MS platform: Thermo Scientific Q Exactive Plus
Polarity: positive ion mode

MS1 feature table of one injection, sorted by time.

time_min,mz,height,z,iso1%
12.81,286.3101,1.0e6,1,21
12.81,99.0135,5.2e5,-,-
12.83,272.2945,1.8e6,1,19
12.83,330.2998,1.2e6,-,-
12.83,352.3207,1.1e6,1,26
12.83,588.4126,5.9e5,2,52
12.83,501.3200,4.4e5,-,-
12.84,365.3523,3.0e6,-,-
12.84,549.3423,1.6e6,1,35
12.84,329.2141,1.2e6,-,-
12.84,314.3050,9.7e5,1,21
12.84,804.2114,8.1e5,-,-
12.84,566.3996,6.1e5,2,55
12.85,542.3889,2.4e6,1,33
12.85,851.3963,2.4e6,1,59
12.85,847.4435,1.3e6,-,-
12.85,614.4465,1.1e6,1,34
12.85,109.0223,6.1e5,-,-
12.85,522.3733,6.0e5,2,72
12.85,442.3521,5.9e5,-,-
12.85,525.3621,5.1e5,-,-
12.86,478.3473,8.1e5,2,51
12.86,500.3603,7.3e5,2,60
12.86,532.3670,5.8e5,-,-
12.88,454.3006,3.7e6,1,23
12.88,327.3368,3.6e6,1,20
12.88,358.2772,9.5e5,-,-
12.88,456.3343,7.6e5,2,46
12.88,398.3262,4.8e5,1,39
12.88,200.9955,4.8e5,-,-
12.89,110.5216,8.1e5,-,-
12.89,434.3214,5.6e5,2,41
12.90,244.2270,3.3e6,1,15
12.90,312.1591,1.7e6,1,24
12.90,526.3576,7.6e5,1,30
12.92,113.9636,3.1e6,1,2
12.92,470.3255,1.3e6,1,34
12.92,383.3628,8.0e5,1,20
12.92,141.9584,7.5e5,-,-
12.92,350.3050,4.8e5,-,-
12.92,350.3163,4.4e5,-,-
12.93,227.2004,2.1e6,1,13
12.93,328.3207,9.4e5,1,21
12.93,99.0136,4.9e5,-,-
12.93,424.3892,4.4e5,-,-
12.94,391.3678,3.8e6,1,27
12.94,755.5555,1.1e6,-,-
12.94,688.4830,6.1e5,1,33
12.94,551.3761,5.2e5,2,45
12.96,385.3421,1.2e6,-,-
12.96,346.3312,8.6e5,1,18
12.96,284.2947,7.5e5,-,-
12.96,406.3311,4.6e5,-,-
12.97,440.2766,2.9e6,1,20
12.97,424.3415,9.3e5,1,24
12.98,330.3364,2.7e6,1,21
12.98,626.1860,1.2e6,1,37
12.98,609.1593,9.1e5,-,-
12.98,631.1413,7.8e5,-,-
12.98,374.3625,4.7e5,-,-
13.00,674.5040,3.1e6,1,37
13.00,357.2784,1.6e6,1,27
13.00,112.0178,1.6e6,-,-
13.00,657.4773,6.8e5,1,38
13.00,382.0870,5.5e5,-,-
13.00,600.3944,4.5e5,1,32
13.01,540.3732,5.4e5,1,33
13.02,586.4153,4.1e6,1,31
13.02,419.3515,1.2e6,1,30
13.02,401.3412,7.2e5,-,-
13.02,569.3888,6.3e5,1,30
13.02,383.3304,5.3e5,1,31
13.04,154.9901,3.0e6,-,-
13.04,113.9636,3.0e6,1,3
13.04,182.9850,2.0e6,-,-
13.04,353.3524,1.6e6,1,20
13.04,416.3550,1.3e6,-,-
13.04,526.3213,7.3e5,1,28
13.04,223.9883,6.0e5,-,-
13.04,312.1591,4.9e5,-,-
13.04,390.3364,4.8e5,-,-
13.05,99.5121,1.3e6,-,-
13.05,462.3421,7.4e5,-,-
13.06,314.3050,3.3e6,1,19
13.06,498.3265,2.2e6,1,26
13.06,97.5143,5.1e5,-,-
13.06,100.5099,4.9e5,-,-
13.09,322.2585,1.1e6,-,-
13.09,411.3576,1.0e6,1,31
13.09,356.3519,1.0e6,1,25
13.09,573.4075,9.9e5,2,45
13.09,199.1688,8.3e5,-,-
13.09,498.3624,8.1e5,-,-
13.09,305.2319,7.4e5,-,-
13.09,595.4207,5.6e5,2,61
13.09,145.1334,5.5e5,-,-
13.09,614.4097,5.3e5,-,-
13.09,355.3680,5.3e5,1,31
13.10,415.2807,3.0e6,1,31
13.10,366.2846,1.8e6,-,-
13.10,454.3365,1.3e6,-,-
13.10,839.5103,1.1e6,-,-
13.10,284.2946,1.1e6,1,15
13.10,452.3365,1.0e6,-,-
13.10,551.3940,8.8e5,2,73
13.10,328.3205,8.8e5,1,33
13.10,488.2450,8.5e5,1,42
13.10,529.3810,8.4e5,2,58
13.10,444.3678,6.3e5,1,35
13.10,195.1377,5.6e5,-,-
13.10,531.2722,5.4e5,-,-
13.10,91.0541,5.3e5,-,-
13.10,105.0696,4.9e5,-,-
13.10,135.1165,4.7e5,-,-
13.10,119.0853,4.6e5,-,-
13.10,841.5133,4.5e5,-,-
13.11,783.5755,2.1e6,1,58
13.11,355.2629,1.5e6,1,26
13.11,805.5573,1.3e6,-,-
13.11,413.2657,1.2e6,-,-
13.13,400.3417,4.0e6,1,25
13.13,507.3681,1.1e6,2,64
13.13,424.3415,7.5e5,-,-
13.14,354.2847,3.5e6,1,19
13.14,600.4309,1.8e6,1,33
13.14,672.4882,8.9e5,1,33
13.14,485.3551,8.4e5,2,48
13.15,394.2770,3.7e6,1,27
13.15,417.2953,3.6e6,1,21
13.15,399.3577,8.7e5,-,-
13.17,512.3420,3.4e6,1,26
13.17,463.3419,8.5e5,2,58
13.17,325.2371,6.4e5,-,-
13.17,424.2811,5.7e5,-,-
13.17,474.2480,5.5e5,-,-
13.17,441.3290,5.3e5,2,50
13.18,111.0201,4.0e6,-,-
13.18,139.9877,1.3e6,-,-
13.18,584.3997,8.8e5,1,26
13.18,503.4201,6.6e5,-,-
13.19,300.3260,1.6e6,1,21
13.19,383.3305,1.5e6,1,33
13.19,401.3414,1.3e6,1,25
13.19,110.5216,6.4e5,-,-
13.19,184.9854,5.8e5,-,-
13.19,141.9832,5.2e5,-,-
13.19,296.2246,4.4e5,-,-
13.21,426.3574,2.8e6,1,28
13.21,408.2929,9.4e5,1,26
13.21,311.1674,8.6e5,-,-
13.22,468.3680,1.2e6,1,26
13.22,415.3203,7.6e5,1,32
13.22,330.3365,5.8e5,1,20
13.22,536.3708,4.5e5,2,65
13.23,316.3210,7.8e5,1,23
13.23,514.3581,5.0e5,2,52
13.26,454.4363,1.1e6,1,30
13.26,291.1954,7.3e5,-,-
13.26,276.1594,7.2e5,-,-
13.26,298.3104,4.6e5,1,18
13.27,584.3623,4.9e5,1,35
13.29,732.5456,2.2e6,1,39
13.29,556.4031,7.5e5,1,30
13.30,644.4571,3.2e6,1,33
13.30,196.1514,1.5e6,1,9
13.30,355.3679,1.2e6,1,24
13.30,363.3366,1.1e6,1,27
13.31,556.3685,1.8e6,1,28
13.31,237.2211,1.3e6,-,-
13.31,512.3784,1.1e6,1,27
13.33,326.3778,7.3e5,1,22
13.33,334.2737,6.1e5,-,-
13.33,602.4287,5.2e5,2,67
13.34,427.3889,2.0e6,1,27
13.34,468.3525,1.9e6,1,21
13.34,496.3389,1.3e6,1,28
13.34,410.3108,6.1e5,-,-
13.34,322.2585,5.7e5,-,-
13.35,424.3264,3.6e6,1,25
13.35,369.3837,3.5e6,1,23
13.35,643.1414,3.2e6,1,36
13.35,621.1595,2.6e6,1,36
13.35,558.4024,8.9e5,2,49
13.35,429.2819,7.0e5,-,-
13.35,366.2847,6.7e5,-,-
13.35,580.4154,6.0e5,2,62
13.35,185.1955,5.5e5,2,25
13.35,407.3000,4.4e5,-,-
13.37,380.3003,2.6e6,1,26
13.37,363.2739,6.8e5,-,-
13.37,385.2557,6.6e5,-,-
13.37,336.2742,6.4e5,-,-
13.37,383.3304,5.1e5,-,-
13.37,454.3886,4.7e5,-,-
13.37,319.2477,4.7e5,-,-
13.38,358.3677,1.2e6,1,26
13.38,341.2297,5.6e5,-,-
13.38,534.4509,5.4e5,1,35
13.39,536.3889,7.8e5,2,52
13.39,297.2422,5.6e5,-,-
